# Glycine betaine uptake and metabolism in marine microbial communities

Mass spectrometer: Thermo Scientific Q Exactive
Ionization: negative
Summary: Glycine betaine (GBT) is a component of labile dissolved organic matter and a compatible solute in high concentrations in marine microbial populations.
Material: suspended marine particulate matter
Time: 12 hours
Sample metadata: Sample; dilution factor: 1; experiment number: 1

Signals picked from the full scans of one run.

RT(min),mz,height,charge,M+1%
14.99,155.0353,1.4e5,-,-
14.99,165.0772,1.4e5,-,-
14.99,123.0188,1.4e5,-,-
14.99,135.0302,1.1e5,-,-
14.99,128.0341,1.0e5,-,-
15.00,188.9536,9.9e4,-,-
15.04,92.0241,1.0e6,-,-
15.04,134.0349,7.1e5,-,-
15.04,108.0191,5.9e5,-,-
15.04,107.0239,5.3e5,-,-
15.04,93.0081,5.1e5,-,-
15.04,144.0557,3.3e5,-,-
15.04,111.0188,2.5e5,-,-
15.04,108.0555,2.5e5,-,-
15.04,164.0457,2.4e5,-,-
15.04,184.0621,2.2e5,-,-
15.04,84.0190,2.0e5,-,-
15.04,72.0078,1.9e5,-,-
15.04,114.9350,1.8e5,-,-
15.04,185.0824,1.8e5,-,-
15.04,150.0299,1.8e5,-,-
15.04,228.0887,1.8e5,-,-
15.04,113.0344,1.7e5,-,-
15.04,174.0664,1.7e5,-,-
15.04,120.0191,1.6e5,-,-
15.04,160.0620,1.6e5,-,-
15.04,119.0603,1.5e5,-,-
15.04,158.0714,9.6e4,-,-
15.05,163.0616,8.6e5,-,-
15.05,136.0505,8.5e5,-,-
15.05,150.0663,6.1e5,-,-
15.05,186.0778,5.5e5,-,-
15.05,173.0823,2.8e5,-,-
15.05,216.0887,2.8e5,-,-
15.05,202.0728,2.8e5,-,-
15.05,91.0208,2.7e5,-,-
15.05,161.0458,2.5e5,-,-
15.05,166.0614,1.7e5,-,-
15.05,112.0392,1.7e5,-,-
15.05,151.0615,1.7e5,-,-
15.05,123.9009,1.5e5,-,-
15.05,203.0933,1.0e5,-,-
15.07,68.0129,9.6e5,-,-
15.07,96.0079,1.6e5,-,-
15.07,134.9808,1.2e5,-,-
15.08,60.9783,2.5e5,-,-
15.08,92.0493,1.5e5,-,-
15.10,60.9740,1.9e5,-,-
15.10,80.0104,1.7e5,-,-
15.10,280.9053,1.4e5,-,-
15.13,129.0910,1.2e5,-,-
15.16,61.0100,1.5e5,-,-
15.16,206.9518,9.5e4,-,-
15.18,99.9246,2.7e5,-,-
15.18,89.0231,1.1e5,-,-
15.19,346.8774,9.1e4,-,-
15.22,61.0014,1.0e6,-,-
15.24,60.9566,3.5e5,-,-
15.24,115.0389,1.7e5,-,-
15.27,117.9275,2.0e5,-,-
15.29,130.0399,9.2e5,-,-
15.29,118.0399,8.7e5,-,-
15.29,157.0510,7.7e5,-,-
15.29,93.0081,5.6e5,-,-
15.29,116.0242,4.1e5,-,-
15.29,120.0191,1.9e5,-,-
15.29,203.0932,1.6e5,-,-
15.29,239.1055,1.1e5,-,-
15.32,60.9820,5.6e5,-,-
15.32,194.9052,2.5e5,-,-
15.32,134.0713,2.1e5,-,-
15.32,158.9925,2.1e5,-,-
15.33,136.0505,8.3e5,-,-
15.33,122.0348,7.1e5,-,-
15.33,60.8694,6.3e5,-,-
15.33,150.0663,4.9e5,-,-
15.33,162.0663,3.8e5,-,-
15.33,124.0505,3.4e5,-,-
15.33,177.0773,3.2e5,-,-
15.33,61.0268,2.6e5,-,-
15.33,143.9146,1.9e5,-,-
15.33,113.0344,1.4e5,-,-
15.33,127.0501,1.2e5,-,-
15.33,214.0803,1.2e5,-,-
15.35,60.9667,7.0e5,-,-
15.35,213.0884,2.2e5,-,-
15.35,135.0553,1.6e5,-,-
15.35,165.0773,1.5e5,-,-
15.35,199.1697,8.7e4,-,-
15.36,206.9518,1.1e5,-,-
15.38,120.0555,8.8e5,-,-
15.38,163.0616,8.6e5,-,-
15.38,68.0129,8.6e5,-,-
15.38,134.0349,7.3e5,-,-
15.38,133.0508,6.5e5,-,-
15.38,130.0399,5.9e5,-,-
15.38,149.0458,4.5e5,-,-
15.38,108.0191,4.0e5,-,-
15.38,189.0774,4.0e5,-,-
15.38,65.9972,3.2e5,-,-
